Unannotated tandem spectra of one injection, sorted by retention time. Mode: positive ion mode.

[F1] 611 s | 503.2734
mz,intensity
101.0723,673
107.9667,999
173.1042,500
233.0680,608
275.1156,673
287.0935,478
288.8375,500
353.2206,738
400.2330,804
443.3201,500
457.2525,608
458.2828,782
458.9276,673
501.3373,717

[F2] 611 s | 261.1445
mz,intensity
82.9444,595
90.9747,523
147.0657,618
206.1209,999
215.8646,785
239.0148,595
251.9075,428

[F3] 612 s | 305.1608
mz,intensity
113.0588,679
182.1124,720
235.0715,799
257.1022,999
263.1614,839

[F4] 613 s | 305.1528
mz,intensity
210.8986,63
232.0956,55
239.0358,65
243.1261,79
244.1622,74
303.1775,82
303.2019,57
305.1546,999

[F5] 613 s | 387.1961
mz,intensity
101.0114,27
147.0677,30
177.1084,31
260.3199,27
297.7282,36
341.1906,54
342.1906,29
345.4034,34
371.2312,35
376.8270,47
385.2121,38
385.2535,190
385.2928,57
387.2009,999

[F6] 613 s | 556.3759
mz,intensity
87.0457,705
156.1021,333
158.9661,343
173.1512,294
223.0678,411
255.2429,392
258.8860,284
300.0529,431
327.2072,382
477.2105,274
553.3454,999
554.1274,284
554.4196,568
556.3713,715

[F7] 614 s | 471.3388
mz,intensity
135.1193,72
233.9216,72
243.0742,64
277.2182,67
346.9727,79
408.2707,59
467.5364,69
468.2660,69
468.2912,84
468.5400,158
469.2895,171
469.3549,64
469.3969,87
471.3322,999

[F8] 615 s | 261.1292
mz,intensity
90.9736,51
115.9633,68
191.9052,46
256.8859,57
261.1299,999

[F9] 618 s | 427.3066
mz,intensity
90.9724,177
133.0873,67
137.1311,55
147.0995,75
151.9950,63
171.1370,35
289.0890,65
299.1175,33
379.3107,75
402.9878,45
425.2816,41
425.3404,92
425.4117,43
427.3033,999

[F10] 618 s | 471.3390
mz,intensity
82.9436,419
91.0510,358
93.0304,358
113.1280,284
172.1361,296
183.1014,407
208.8876,284
295.0689,419
302.9766,395
425.2904,444
430.1543,345
431.2745,296
468.5344,999
469.2467,296

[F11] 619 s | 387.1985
mz,intensity
80.9477,47
82.9473,76
90.9780,54
241.1026,76
283.1517,54
317.1616,51
341.1962,100
346.9861,38
385.2493,163
385.2882,250
387.1960,999

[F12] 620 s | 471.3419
mz,intensity
80.9501,428
123.9424,446
217.0644,464
248.0680,428
274.2503,518
341.0035,482
341.1809,660
342.9935,482
387.0023,553
424.3004,589
452.4334,535
469.2342,839
469.3217,999
469.3516,553

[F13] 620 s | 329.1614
mz,intensity
80.9472,699
89.0559,675
90.9782,999
118.9707,649
143.0846,474
190.8881,500
193.0471,500
218.0462,675
234.0107,550
281.9095,425
283.8972,550
327.2033,550
327.3777,699

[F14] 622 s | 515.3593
mz,intensity
174.0104,41
182.8679,41
198.9911,67
204.0779,49
216.9172,67
265.1633,46
323.0047,43
348.9917,43
408.9896,51
429.2498,41
441.7666,80
470.3322,56
476.8721,82
515.3556,999

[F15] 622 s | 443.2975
mz,intensity
87.0458,320
133.0854,155
191.1501,281
203.1236,155
227.0768,155
290.3575,160
328.0333,160
353.1586,204
399.2345,425
400.2383,232
440.5165,281
441.3554,171
441.5048,182
443.2950,999

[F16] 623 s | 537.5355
mz,intensity
99.1174,34
224.9416,51
281.2965,303
282.2222,49
282.2794,999
283.2874,290
284.2883,56
299.1282,42
299.3048,375
426.7985,42
466.5008,39
489.8019,44
534.3339,37
537.5385,559

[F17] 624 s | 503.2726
mz,intensity
141.0515,385
149.1322,328
162.9819,371
166.0864,557
173.0299,414
328.2246,428
411.2758,414
416.2341,300
433.2397,328
434.9497,571
447.3517,314
457.2756,999
484.8992,343
501.2938,871

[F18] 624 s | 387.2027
mz,intensity
127.0708,69
249.0716,50
262.9854,45
304.9766,64
326.9935,38
338.2782,57
341.1859,124
342.2027,57
385.1802,110
385.2490,331
385.2939,267
387.2020,999

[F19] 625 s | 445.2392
mz,intensity
80.9447,43
109.1025,53
117.0497,39
117.0929,63
140.0681,54
216.9295,63
243.1184,43
265.1041,43
283.1074,54
399.2296,111
404.9775,43
443.3030,213
443.3440,78
445.2438,999

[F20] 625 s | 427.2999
mz,intensity
91.9816,48
190.9727,38
192.9156,73
273.1532,48
284.1969,48
289.1364,48
381.3124,77
383.2731,36
386.9727,44
420.9356,40
424.3491,52
425.1972,50
427.3051,999

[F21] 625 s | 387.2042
mz,intensity
95.0692,78
140.9749,104
180.8784,94
216.9319,57
218.9276,59
233.1922,54
249.1745,78
261.0156,73
316.9785,61
341.1903,148
385.2083,68
385.2605,386
385.2949,219
387.2001,999

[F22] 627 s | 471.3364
mz,intensity
117.0870,64
117.9584,50
229.0287,54
400.9567,47
413.2718,52
423.3193,71
431.2918,57
468.4753,59
468.5585,121
468.9570,62
469.2897,97
469.3877,52
469.5263,47
471.3306,999

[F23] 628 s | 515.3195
mz,intensity
80.9493,581
162.0529,860
183.1053,697
213.1078,999
216.9249,627
336.7990,581
348.0017,604
351.0233,651
390.1413,744
415.2112,627
430.9824,790
469.3058,744
473.0303,744
513.4206,651

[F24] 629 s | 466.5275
mz,intensity
115.0793,913
149.1310,657
163.1482,742
177.1106,599
239.1449,999
271.3249,885
351.3267,742
395.2077,771
421.3481,685
449.1273,913
449.3470,657
449.4073,828
460.7965,742
464.2143,657

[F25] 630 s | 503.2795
mz,intensity
89.0523,54
121.0322,38
158.9681,33
175.0262,40
190.8952,40
270.3232,35
333.1873,42
357.1917,43
391.8419,33
457.2794,117
465.0208,38
501.3382,74
501.3741,49
503.2808,999

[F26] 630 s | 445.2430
mz,intensity
90.9737,94
123.0385,34
133.0745,46
158.9662,74
189.1734,61
265.1238,32
275.8794,40
351.1561,54
359.0275,61
374.9619,35
399.2331,272
442.3507,50
443.3039,265
445.2415,999

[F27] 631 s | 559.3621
mz,intensity
87.0469,999
115.0773,585
183.0533,641
203.1283,886
223.0610,566
249.1527,679
494.0066,811
515.2972,679
516.9937,547
555.8481,641
556.3609,679
556.4294,528
557.3376,905
557.3679,980

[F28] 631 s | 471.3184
mz,intensity
116.9669,500
228.9547,515
232.9935,644
255.0029,709
283.1747,709
309.0615,515
314.2780,483
386.9736,435
395.2245,435
412.2990,467
427.3038,435
450.8929,548
468.3624,999
469.2428,983

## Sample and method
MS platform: maXis
Study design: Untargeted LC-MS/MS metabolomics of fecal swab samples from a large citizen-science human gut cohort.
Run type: blank
Data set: AmericanGut3K dataset
Keywords: Fecal
